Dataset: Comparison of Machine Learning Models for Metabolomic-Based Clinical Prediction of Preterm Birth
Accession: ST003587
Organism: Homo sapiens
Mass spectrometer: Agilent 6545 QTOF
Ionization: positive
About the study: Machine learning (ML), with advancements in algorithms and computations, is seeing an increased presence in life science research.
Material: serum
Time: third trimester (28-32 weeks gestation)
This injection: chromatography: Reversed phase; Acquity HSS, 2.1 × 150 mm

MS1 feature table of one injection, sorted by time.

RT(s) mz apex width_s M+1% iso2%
208 142.065 1.2e3 4 - -
208 289.048 8.9e2 4 - -
208 323.156 8.3e2 5 - -
208 91.054 7.5e2 3 - -
208 420.208 7.1e2 5 - -
209 130.065 2.0e3 4 - -
209 195.063 1.4e3 4 - -
209 117.057 1.1e3 3 - -
209 302.146 9.8e2 4 - -
209 492.229 7.9e2 3 - -
209 115.054 6.7e2 3 - -
209 531.276 6.5e2 10 - -
209 271.078 6.1e2 7 - -
209 635.323 5.8e2 3 - -
209 306.038 5.6e2 3 - -
209 256.115 7.8e2 5 - -
209 401.214 6.6e2 4 - -
209 431.225 3.9e3 2 - -
209 301.124 1.5e3 4 - -
209 238.106 8.3e2 8 - -
209 462.219 6.0e2 11 - -
210 515.281 1.7e3 3 24 -
210 464.234 1.5e3 4 22 -
210 346.178 6.0e2 3 - -
210 219.110 3.3e3 4 13 -
211 200.089 1.6e3 4 - -
211 321.149 6.2e2 7 - -
211 289.124 1.9e3 8 - -
211 114.091 1.1e3 4 - -
211 299.111 6.1e2 5 - -
211 172.053 7.6e2 3 - -
211 332.131 7.3e2 3 - -
212 269.099 1.9e3 6 - -
212 178.084 1.1e3 14 - -
212 255.083 5.9e2 12 - -
212 185.115 5.7e2 4 - -
212 168.063 1.3e3 4 - -
212 233.062 1.3e3 4 - -
212 237.159 1.1e3 4 - -
212 259.114 1.1e3 7 - -
212 255.132 7.4e2 4 - -
212 197.128 7.2e2 6 - -
212 199.156 6.9e2 3 - -
213 602.312 1.7e3 3 28 -
213 173.107 1.6e3 4 - -
213 315.140 1.0e3 11 - -
213 177.050 9.3e2 4 - -
213 303.095 5.7e2 4 - -
213 253.153 6.6e2 4 - -
213 102.091 6.4e2 5 - -
213 115.075 1.0e3 4 - -
214 404.213 3.1e3 6 15 -
214 271.114 1.9e3 10 16 -
214 337.172 1.2e3 5 - -
214 167.068 6.3e2 6 - -
214 432.209 3.5e3 5 21 -
214 145.178 1.5e3 3 - -
214 171.062 8.3e2 4 - -
214 291.132 8.2e2 4 - -
215 153.052 3.5e3 4 - -
215 319.162 3.0e3 8 - -
215 131.036 1.7e3 4 - -
215 96.520 1.2e3 4 - -
215 299.145 1.1e3 5 - -
215 582.297 8.3e2 3 - -
215 299.079 8.2e2 3 - -
215 113.059 3.2e3 4 - -
215 261.140 3.1e3 3 16 70
215 305.096 2.8e3 3 14 -
215 327.078 1.9e3 2 - -
215 150.044 1.5e3 3 - -
215 210.043 9.6e2 4 - -
215 240.158 7.6e2 4 - -
215 193.045 5.8e2 4 - -
215 105.525 3.6e3 4 - -
215 261.064 1.3e3 4 - -
215 148.112 1.1e3 4 - -
215 195.149 6.7e2 3 - -
215 97.991 5.7e2 5 - -
216 543.286 2.0e3 4 - -
216 126.091 1.9e3 3 - -
216 617.313 1.2e3 12 37 -
216 103.590 9.1e2 3 - -
216 226.015 8.1e2 4 - -
216 165.139 8.0e2 4 - -
216 545.292 2.6e3 5 26 -
216 151.033 2.4e3 4 - -
216 418.225 2.3e3 11 20 -
216 410.227 1.5e3 6 23 -
216 298.125 1.3e3 4 - -
216 275.135 8.2e2 11 - -
216 446.225 5.8e2 4 - -
216 200.127 9.7e2 3 - -
216 263.079 9.0e2 6 - -
217 245.099 2.4e3 8 14 -
217 345.150 1.1e3 7 - -
217 182.080 1.9e3 5 - -
217 303.140 1.8e3 9 20 -
217 132.102 9.0e2 5 - -
217 211.057 8.8e2 4 - -
217 159.065 8.8e2 3 - -
217 109.041 6.4e2 4 - -
217 158.117 3.0e3 3 - -
217 154.083 7.7e2 3 - -
218 199.094 3.1e3 4 - -
218 208.094 1.3e3 3 - -
218 239.088 1.4e3 6 - -
218 168.099 9.8e2 4 - -
218 515.281 6.5e2 3 - -
218 194.079 6.3e2 4 - -
218 259.078 1.0e3 3 - -
219 189.123 1.4e3 3 - -
219 437.224 6.5e2 3 - -
220 185.105 5.9e2 6 - -
220 76.523 8.0e2 3 - -
220 153.578 7.4e2 3 - -
221 117.549 2.3e3 3 - -
221 413.214 1.5e3 7 - -
221 133.065 8.2e2 3 - -
221 96.080 7.8e2 4 - -
221 234.109 6.9e2 3 - -
221 122.546 6.1e2 5 - -
221 311.126 5.9e2 2 - -
221 102.091 3.3e3 4 - -
221 171.099 7.9e2 4 - -
221 125.535 7.1e2 4 - -
221 97.538 6.1e2 3 - -
221 232.154 6.9e2 4 - -
221 124.007 6.1e2 4 - -
221 283.166 5.5e2 1 - -
221 163.033 5.4e2 3 - -
222 208.133 5.6e2 6 - -
222 255.170 2.8e3 3 16 -
222 158.096 1.3e3 5 - -
222 184.097 1.3e3 3 - -
222 155.154 5.6e2 6 - -
223 344.157 9.9e2 3 - -
223 265.154 1.0e3 3 - -
223 283.172 7.4e2 3 - -
223 217.097 2.9e3 4 18 -
223 238.104 7.9e2 4 - -
223 300.200 6.7e2 4 - -
224 161.064 5.6e2 4 - -
224 209.137 1.6e3 2 - -
224 136.046 9.4e2 3 - -
224 110.536 9.1e2 4 - -
224 335.157 7.2e2 5 - -
224 130.029 6.6e2 3 - -
224 225.043 3.0e3 3 - -
224 163.073 2.4e3 4 - -
224 213.109 2.2e3 6 - -
224 122.045 2.2e3 3 - -
224 131.049 1.9e3 4 - -
224 142.054 6.9e2 2 - -
224 180.578 5.9e2 2 - -
224 464.234 5.5e2 3 - -
225 169.086 2.2e3 3 - -
225 81.018 1.6e3 3 - -
225 151.076 1.1e3 5 - -
225 102.032 9.2e2 3 - -
225 243.053 9.0e2 7 - -
225 249.070 1.7e3 7 26 -
225 187.096 1.6e3 7 - -
225 200.089 1.2e3 3 - -
225 142.544 7.2e2 6 - -
225 291.131 7.2e2 3 - -
225 653.361 2.9e3 4 38 -
225 240.120 1.4e3 4 - -
225 516.285 5.5e2 2 - -
226 252.133 7.8e2 3 - -
226 193.091 5.7e2 2 - -
226 207.062 1.8e3 7 - -
226 352.222 6.5e2 3 - -
226 330.177 1.7e3 3 20 -
226 159.112 1.2e3 3 - -
227 433.231 9.5e2 7 - -
227 239.138 6.2e2 6 - -
227 319.135 3.4e3 3 16 -
227 129.102 1.2e3 4 - -
227 180.099 4.0e3 4 - -
227 233.125 3.0e3 3 14 -
227 140.107 1.4e3 3 - -
227 359.166 1.4e3 4 - -
227 446.224 7.4e2 7 - -
228 195.099 2.8e3 7 - -
228 155.106 7.4e2 3 - -
228 543.277 1.3e3 19 - -
228 254.135 1.6e3 4 - -
228 133.538 1.3e3 7 - -
228 388.182 6.3e2 5 - -
229 448.240 1.8e3 7 24 -
229 556.308 1.7e3 7 - -
229 484.259 8.7e2 5 - -
229 626.349 5.6e2 4 - -
229 159.049 5.5e2 5 - -
229 105.070 5.5e2 7 - -
229 144.101 2.1e3 3 - -
229 617.313 1.7e3 4 30 -
229 267.120 1.4e3 6 21 -
229 283.114 1.0e3 8 - -
